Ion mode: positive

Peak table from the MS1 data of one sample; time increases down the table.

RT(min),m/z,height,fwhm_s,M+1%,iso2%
24.79,160.949,1.7e5,13,-,-
24.79,149.956,1.5e5,19,-,-
24.84,292.084,5.3e5,13,-,-
24.84,241.884,3.8e5,38,-,-
24.84,197.014,3.6e5,35,-,-
24.84,186.980,3.6e5,78,-,-
24.84,156.010,2.6e5,100,-,-
24.84,140.996,2.4e5,138,-,-
24.84,199.975,2.2e5,47,-,-
24.84,145.954,2.1e5,82,-,-
24.89,238.050,4.6e5,53,-,-
24.89,111.020,4.4e5,44,-,-
24.89,207.159,3.7e5,44,-,-
24.89,174.034,3.6e5,69,-,-
24.89,333.282,2.1e5,28,-,-
24.89,110.020,1.9e5,141,-,-
24.89,219.174,1.6e5,25,-,-
24.89,121.122,1.5e5,28,-,-
24.94,186.981,6.1e5,35,-,-
24.94,201.976,4.8e5,13,-,-
24.94,1494.809,1.5e5,35,-,-
25.00,219.019,7.1e5,41,-,-
25.00,182.985,7.0e5,31,-,-
25.00,158.525,3.8e5,56,-,-
25.00,174.034,3.5e5,72,-,-
25.00,159.969,3.4e5,31,-,-
25.00,156.011,3.1e5,88,-,-
25.00,135.102,3.0e5,25,-,-
25.00,229.097,3.0e5,94,-,-
25.00,182.984,2.8e5,69,-,-
25.00,1494.780,1.8e5,35,-,-
25.00,1494.474,1.8e5,25,-,-
25.00,1497.185,1.6e5,22,-,-
25.00,1495.445,1.5e5,19,-,-
25.05,100.510,5.4e5,25,-,-
25.05,177.034,4.3e5,19,-,-
25.05,141.983,2.3e5,60,-,-
25.05,236.131,2.2e5,47,-,-
25.05,113.060,2.0e5,31,-,-
25.05,126.998,2.0e5,19,-,-
